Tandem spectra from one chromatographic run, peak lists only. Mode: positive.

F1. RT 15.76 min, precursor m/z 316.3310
# Ion m/z;Relative
70.0693;25
71.0932;10
77.9436;5
85.1047;12
88.0802;100
91.0585;5
98.9693;7
100.0798;9
106.0910;70
132.9891;6
186.1409;6
222.1020;6
272.2931;16
283.3286;5
298.3209;13
299.3204;13
305.1407;6
316.3287;60

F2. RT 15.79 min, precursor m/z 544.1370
# Ion m/z;Relative
429.2499;1
544.1351;100

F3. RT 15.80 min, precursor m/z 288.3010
# Ion m/z;Relative
70.0681;23
71.0883;5
88.0805;100
89.0778;5
102.0986;7
106.0915;92
107.0933;3
116.9831;3
124.0881;4
188.9911;4
192.9883;6
205.0362;3
222.9405;7
223.0358;3
248.9967;19
250.0005;9
270.2885;13
288.2985;46

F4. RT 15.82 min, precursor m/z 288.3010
# Ion m/z;Relative
70.0697;36
85.1058;7
88.0800;100
102.0974;16
106.0901;57
107.0921;10
179.0016;11
179.1760;6
192.9883;13
203.0032;5
205.0184;8
216.1432;7
226.2610;11
248.9982;12
249.0120;6
250.9802;7
270.2973;22
288.2986;62

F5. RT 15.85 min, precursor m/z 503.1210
# Ion m/z;Relative
73.0510;11
147.0715;47
148.0726;8
149.0504;38
150.0540;4
221.0934;7
248.9955;14
265.0284;38
266.0261;10
267.0093;4
281.0610;100
282.0601;17
283.0572;9
299.0691;6
324.9915;4
326.9760;39
327.9759;10
328.9740;4

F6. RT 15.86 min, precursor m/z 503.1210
# Ion m/z;Relative
73.0513;11
147.0715;55
148.0730;7
149.0499;28
150.0513;4
221.0919;7
248.9964;15
265.0290;42
266.0291;9
267.0256;6
281.0609;100
282.0623;17
283.0580;13
299.0731;4
324.9987;5
326.9774;35
327.9789;10
328.9693;9

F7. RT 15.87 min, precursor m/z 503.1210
# Ion m/z;Relative
73.0505;11
147.0714;42
148.0722;5
149.0510;27
150.0521;3
221.0952;6
248.9958;16
250.9828;3
265.0299;30
266.0317;11
267.0219;4
281.0594;100
282.0627;20
283.0550;11
326.9759;27
327.9794;4
328.9769;2
341.0285;3

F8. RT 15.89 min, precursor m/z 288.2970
# Ion m/z;Relative
70.0686;19
71.0720;4
88.0781;100
89.0845;8
106.0912;37
114.0853;3
133.1082;4
164.1131;3
179.0084;3
194.9947;7
203.0103;4
205.0270;9
248.9977;17
250.0027;4
250.9853;10
270.2773;4
270.3001;7
288.2974;27

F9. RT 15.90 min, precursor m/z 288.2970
# Ion m/z;Relative
70.0703;48
71.0902;8
77.0419;5
88.0784;100
106.0908;68
163.9645;3
175.1241;5
181.0057;4
192.9782;11
205.0215;10
211.9953;8
246.9861;3
248.9986;21
250.9854;5
256.2578;3
270.2834;16
271.2868;4
288.2997;39

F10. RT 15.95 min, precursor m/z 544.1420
# Ion m/z;Relative
543.1348;100
543.1985;1
544.1349;59

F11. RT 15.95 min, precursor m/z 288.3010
# Ion m/z;Relative
70.0689;27
85.1054;5
88.0797;100
89.0834;11
102.0951;15
106.0888;60
133.0178;3
145.0952;3
151.0586;7
187.1014;3
192.9838;5
203.0140;6
226.2705;6
244.2630;4
248.9947;8
250.9764;14
270.2822;5
288.2986;59

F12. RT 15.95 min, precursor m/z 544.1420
# Ion m/z;Relative
543.1350;100
543.2029;1
544.1348;58

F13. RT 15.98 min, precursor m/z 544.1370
# Ion m/z;Relative
543.1358;100
544.1356;55

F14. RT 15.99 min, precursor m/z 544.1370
# Ion m/z;Relative
543.1351;100
544.1348;60

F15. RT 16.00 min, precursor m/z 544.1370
# Ion m/z;Relative
543.1351;100
544.1360;57

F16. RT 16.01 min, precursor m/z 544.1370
# Ion m/z;Relative
462.7289;1
544.1365;100

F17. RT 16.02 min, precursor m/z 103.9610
# Ion m/z;Relative
65.0452;18
66.0501;23
67.0480;19
67.0553;18
67.0604;17
77.0405;17
78.0406;40
80.0535;30
89.0413;21
92.0580;72
93.0609;100

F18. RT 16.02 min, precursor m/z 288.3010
# Ion m/z;Relative
70.0703;29
81.0737;2
87.0630;2
88.0804;100
102.0947;10
106.0844;14
106.0919;45
107.0944;3
107.1016;3
108.0667;5
134.0770;3
149.0877;4
203.0519;2
206.0409;3
246.0828;2
248.9990;5
265.0308;3
288.2980;52

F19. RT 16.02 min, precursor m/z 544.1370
# Ion m/z;Relative
109.0279;1
475.1048;1
544.1348;100

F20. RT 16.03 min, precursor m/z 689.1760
# Ion m/z;Relative
268.9846;1
343.0309;1
689.1770;100

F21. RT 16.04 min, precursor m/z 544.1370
# Ion m/z;Relative
543.1344;100
543.5439;1
544.1352;53

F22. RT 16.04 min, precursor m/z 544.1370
# Ion m/z;Relative
378.0198;2
393.2190;1
544.1375;100

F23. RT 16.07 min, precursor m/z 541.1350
# Ion m/z;Relative
541.1373;100
541.1969;1

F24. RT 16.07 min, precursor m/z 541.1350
# Ion m/z;Relative
541.1368;100
541.2779;1

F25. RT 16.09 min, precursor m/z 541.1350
# Ion m/z;Relative
541.1362;100

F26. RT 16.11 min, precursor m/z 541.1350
# Ion m/z;Relative
440.7340;1
541.1377;100

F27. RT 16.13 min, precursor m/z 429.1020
# Ion m/z;Relative
73.0507;55
74.0490;7
95.0909;6
110.1081;7
123.1154;10
147.0710;100
148.0707;8
149.0497;38
149.1157;11
151.0299;7
191.0113;7
207.0409;23
267.0037;12
324.9946;77
325.9953;16
341.0268;37
342.0369;17
391.3822;5

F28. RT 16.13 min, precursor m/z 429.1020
# Ion m/z;Relative
73.0500;43
74.0467;16
75.1043;8
147.0712;100
149.0503;60
150.0567;13
207.0456;10
209.0226;29
267.0116;9
286.9099;7
300.9174;7
324.9992;43
325.9961;18
326.9840;11
341.0401;18
342.0285;11
343.0284;23
359.0237;17

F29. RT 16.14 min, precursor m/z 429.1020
# Ion m/z;Relative
73.0508;39
74.0526;7
95.0920;6
109.1058;8
131.0023;6
147.0709;100
148.0701;12
149.0495;37
149.0712;7
151.0439;10
191.0140;8
207.0470;13
269.0163;6
284.0539;6
324.9962;45
325.9974;15
327.0004;8
341.0311;21

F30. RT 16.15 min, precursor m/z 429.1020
# Ion m/z;Relative
65.0433;4
73.0502;42
79.0564;4
109.0996;3
147.0710;100
149.0521;48
150.0519;4
161.1352;8
191.0098;4
225.0526;5
251.7150;4
268.9826;4
270.9840;4
324.9966;60
326.0020;11
326.9903;12
341.0209;10
341.0476;4

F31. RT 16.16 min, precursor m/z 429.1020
# Ion m/z;Relative
73.0501;41
91.0578;6
97.1045;6
109.1069;15
147.0706;100
148.0704;6
149.0494;41
191.0064;7
207.0395;9
209.0207;6
324.9933;37
325.0123;8
325.9707;7
325.9981;14
327.0013;6
341.0205;15
341.0355;7
341.0449;7

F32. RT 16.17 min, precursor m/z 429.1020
# Ion m/z;Relative
73.0512;23
74.0512;4
95.0881;6
147.0703;100
149.0492;38
150.0508;6
151.0315;4
156.1443;4
161.1435;6
167.0543;4
207.0367;11
210.0114;4
225.0500;6
238.9715;4
324.9960;28
326.9935;6
341.0239;10
342.0254;5

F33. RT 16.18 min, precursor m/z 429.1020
# Ion m/z;Relative
69.0490;10
73.0192;6
73.0502;92
123.1191;5
131.0373;9
147.0712;100
148.0715;8
149.0422;14
149.0539;48
207.0413;30
209.0465;7
324.9979;64
325.1102;10
325.9969;31
326.9791;8
326.9948;14
341.0244;49
344.0366;7

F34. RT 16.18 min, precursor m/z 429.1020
# Ion m/z;Relative
73.0501;61
75.0512;8
93.0732;7
95.0898;5
147.0699;100
148.0713;9
149.0520;28
150.0474;20
191.0053;9
207.0425;18
209.0243;10
294.9464;3
311.3081;8
324.9991;26
325.9951;10
326.9853;5
341.0294;10
342.0304;12

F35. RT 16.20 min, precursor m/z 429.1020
# Ion m/z;Relative
73.0514;39
81.0765;7
99.0838;8
109.1062;12
131.0356;11
147.0710;100
148.0710;23
149.0526;49
151.0470;11
193.0158;8
207.0413;16
225.0475;8
324.9977;50
326.0024;27
326.9855;14
341.0228;11
342.0278;17
343.0320;12

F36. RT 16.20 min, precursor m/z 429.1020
# Ion m/z;Relative
73.0504;64
81.0737;7
95.0862;6
147.0719;100
147.1243;14
148.0721;25
149.0510;50
150.0455;6
161.1398;6
207.0400;12
225.0430;13
324.9738;10
324.9940;41
325.0120;8
325.9975;18
327.0045;12
341.0311;41
343.0274;10

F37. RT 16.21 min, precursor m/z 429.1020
# Ion m/z;Relative
73.0505;66
73.0579;22
83.0909;8
95.0891;8
100.0821;7
109.1068;11
142.9785;8
147.0716;100
149.0486;66
167.0568;7
191.0097;18
207.0418;33
281.0609;10
324.9964;50
325.9991;7
326.9926;8
341.0338;15
359.0555;10

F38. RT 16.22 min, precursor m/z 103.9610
# Ion m/z;Relative
65.0413;72
67.0503;14
77.0375;15
77.0441;15
79.0569;32
92.0555;100
93.0605;68

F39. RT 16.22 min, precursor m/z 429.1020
# Ion m/z;Relative
73.0507;52
74.0505;10
109.1027;7
147.0721;100
148.0724;9
149.0501;71
149.0726;12
150.0534;8
150.0641;8
150.1001;8
191.0117;10
207.0424;34
209.0150;8
210.0351;9
324.9960;42
325.9846;10
341.0329;12
342.0316;9

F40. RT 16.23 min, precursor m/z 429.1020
# Ion m/z;Relative
73.0481;13
81.0747;10
82.0740;7
93.0699;7
97.1034;8
121.1073;15
147.0700;100
148.0715;23
149.0506;73
151.0484;10
207.0425;21
209.0304;9
227.0511;10
253.1680;7
324.9964;32
325.0438;9
325.9922;13
326.9872;18

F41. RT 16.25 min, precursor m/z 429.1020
# Ion m/z;Relative
73.0507;45
82.0794;8
107.0832;13
110.1051;12
111.1255;7
147.0717;100
148.0610;10
148.0754;7
149.0538;69
150.0506;10
190.9937;9
191.0105;13
319.2992;8
324.9996;39
325.9961;20
330.3888;8
341.0262;20
388.9494;24

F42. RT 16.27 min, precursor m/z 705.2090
# Ion m/z;Relative
269.9987;1
705.2083;100

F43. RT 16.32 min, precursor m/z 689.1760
# Ion m/z;Relative
632.3471;1
634.3447;1
648.3772;1
689.1768;100

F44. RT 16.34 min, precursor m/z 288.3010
# Ion m/z;Relative
68.0476;6
70.0684;24
71.0866;15
88.0794;100
89.0980;5
102.0931;33
106.0919;73
107.0979;10
166.0968;8
178.9677;8
205.0138;5
222.9462;6
249.0008;8
250.9749;14
251.0082;6
252.9578;15
270.2989;13
288.2972;27

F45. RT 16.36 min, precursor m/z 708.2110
# Ion m/z;Relative
362.1954;1
418.2595;3
419.2694;1
474.3229;6
475.3322;1
530.3917;2
706.2034;4
708.2071;100

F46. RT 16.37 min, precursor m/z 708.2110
# Ion m/z;Relative
306.1307;1
362.1905;2
418.2639;2
474.3298;7
475.3216;2
706.1941;2
708.2070;100

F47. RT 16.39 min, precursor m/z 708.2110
# Ion m/z;Relative
288.2894;1
355.2190;1
362.1935;1
418.2681;2
419.2676;1
443.1504;1
474.3332;5
530.3801;1
706.2006;1
708.2075;100

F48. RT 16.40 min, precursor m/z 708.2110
# Ion m/z;Relative
362.1938;2
418.2694;2
474.3187;4
474.3465;4
475.3291;1
591.5792;2
706.1768;2
706.2013;3
706.2278;2
708.2082;100

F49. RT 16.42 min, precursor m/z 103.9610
# Ion m/z;Relative
65.0391;26
77.0413;100
80.0533;57
91.0464;23
92.0540;71
93.0607;42

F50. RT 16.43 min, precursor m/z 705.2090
# Ion m/z;Relative
449.3087;1
685.4518;1
705.2064;100

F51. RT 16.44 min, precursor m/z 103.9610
# Ion m/z;Relative
65.0426;20
66.0493;14
67.0428;9
67.0602;10
77.0431;31
78.0357;10
79.0594;9
81.0760;10
92.0542;100
93.0618;41

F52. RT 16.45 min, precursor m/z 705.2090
# Ion m/z;Relative
69.0669;1
95.0875;1
223.9623;1
238.1640;1
283.0429;1
501.3163;1
631.1474;1
705.2093;100

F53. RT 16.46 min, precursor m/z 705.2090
# Ion m/z;Relative
89.0646;1
284.0551;1
454.9688;1
570.7883;1
702.7099;1
705.2095;100

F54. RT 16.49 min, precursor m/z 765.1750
# Ion m/z;Relative
765.1769;100

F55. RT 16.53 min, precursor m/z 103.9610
# Ion m/z;Relative
62.9951;16
65.0452;18
66.0489;11
67.0495;8
68.0541;8
77.0423;8
78.0385;9
79.0591;19
80.0538;17
89.0350;9
92.0560;100
93.0606;42

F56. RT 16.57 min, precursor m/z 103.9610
# Ion m/z;Relative
62.9347;8
63.0267;7
64.0346;8
65.0435;100
67.0598;18
77.0441;8
79.0578;7
80.0671;8
92.0540;68
93.0644;19
93.0709;8

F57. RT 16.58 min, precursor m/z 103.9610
# Ion m/z;Relative
61.9770;16
65.0428;87
66.0478;11
67.0596;35
77.0434;10
79.0566;11
80.0552;10
92.0527;100
93.0617;95

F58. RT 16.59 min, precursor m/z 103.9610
# Ion m/z;Relative
65.0427;74
66.0511;17
77.0427;61
78.0360;11
79.0568;19
81.0784;11
89.0403;9
91.0618;9
92.0532;100
93.0627;43
95.0093;29

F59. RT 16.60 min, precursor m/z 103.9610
# Ion m/z;Relative
65.0417;21
66.0506;5
67.0462;5
67.0580;7
68.0591;9
72.0124;9
77.0448;5
78.0316;5
78.0403;14
79.0576;14
80.0523;6
81.0732;8
91.0454;6
91.0548;5
92.0550;100
93.0622;59

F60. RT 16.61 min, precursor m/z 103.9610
# Ion m/z;Relative
65.0413;100
67.0594;17
77.0428;20
78.0364;43
79.0593;8
81.0699;12
91.0481;9
92.0537;67
93.0547;13
93.0609;48
93.0656;11
93.0708;23
94.0633;8

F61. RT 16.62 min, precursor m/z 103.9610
# Ion m/z;Relative
65.0388;89
67.0443;11
67.0593;13
77.0427;24
78.0357;12
79.0596;22
80.0490;16
91.0596;16
92.0558;96
93.0613;100

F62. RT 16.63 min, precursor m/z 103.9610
# Ion m/z;Relative
65.0434;83
67.0521;8
67.0605;11
77.0424;24
78.0391;8
80.0570;10
89.0442;8
91.0563;8
92.0528;49
92.8802;9
93.0630;100
96.0482;7
101.0701;8

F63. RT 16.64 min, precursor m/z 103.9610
# Ion m/z;Relative
60.0837;5
65.0385;52
67.0571;8
75.0123;5
77.0460;30
78.0375;7
78.0503;9
79.0566;8
81.0737;6
89.0440;9
92.0563;100
93.0626;53
96.1104;9

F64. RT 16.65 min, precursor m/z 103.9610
# Ion m/z;Relative
65.0428;100
66.0499;20
67.0438;21
67.0553;7
77.0445;32
79.0583;8
80.0498;32
91.0545;7
92.0539;72
93.0638;58
93.0779;20

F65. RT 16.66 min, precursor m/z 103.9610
# Ion m/z;Relative
65.0431;90
66.0515;10
67.0452;12
67.0571;20
77.0420;44
77.0498;17
78.0385;9
78.0535;19
79.0607;33
80.0574;10
81.0801;10
92.0544;100
93.0623;24

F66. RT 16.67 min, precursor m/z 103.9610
# Ion m/z;Relative
65.0408;85
66.0536;10
67.0581;18
77.0445;34
79.0585;19
81.0764;9
90.0429;17
92.0555;100
93.0622;12
94.0721;8

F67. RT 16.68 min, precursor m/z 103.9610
# Ion m/z;Relative
63.0229;5
64.0236;5
65.0427;44
66.0548;5
67.0583;23
77.0453;13
78.0388;21
79.0595;30
81.9876;5
89.0424;5
89.0505;6
92.0529;100
93.0593;89

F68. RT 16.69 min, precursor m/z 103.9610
# Ion m/z;Relative
65.0405;8
65.0487;19
66.0532;28
67.0483;7
67.0580;24
77.0431;67
78.0424;7
79.0583;11
80.0521;20
91.0499;11
92.0526;100
93.0606;57
93.0687;10

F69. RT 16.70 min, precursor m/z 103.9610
# Ion m/z;Relative
65.0414;64
66.0501;10
67.0548;18
77.0414;5
78.0378;13
79.0605;6
81.0640;5
81.0709;5
81.0810;6
89.0425;13
90.0485;7
92.0525;100
93.0616;75

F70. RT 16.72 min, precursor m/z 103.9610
# Ion m/z;Relative
65.0427;61
66.0497;11
77.0433;35
78.0421;8
78.0489;15
79.0612;7
80.0552;40
89.0468;6
92.0532;100
93.0606;99

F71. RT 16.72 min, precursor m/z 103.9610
# Ion m/z;Relative
61.0130;11
63.0152;7
65.0435;32
66.0496;4
77.0431;39
78.0403;6
79.0599;5
80.0574;11
92.0540;100
93.0607;25

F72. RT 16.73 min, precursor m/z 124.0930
# Ion m/z;Relative
66.0419;6
67.0464;7
77.0442;6
78.0401;7
83.0660;74
86.0171;6
94.0728;7
95.0552;5
107.0626;21
124.0943;100

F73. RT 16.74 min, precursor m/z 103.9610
# Ion m/z;Relative
65.0438;84
66.0412;7
66.0509;7
67.0458;6
67.0553;15
77.0419;6
78.0376;7
79.0608;18
80.0536;6
92.0518;74
93.0623;100

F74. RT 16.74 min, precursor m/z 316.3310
# Ion m/z;Relative
70.0693;20
71.0717;3
71.0896;4
85.1063;9
86.0655;4
88.0799;81
89.0844;5
102.0956;23
106.0914;41
107.0961;4
215.0881;4
236.1208;3
238.1167;5
272.2987;3
298.3201;36
299.3231;6
302.1511;3
316.3302;100
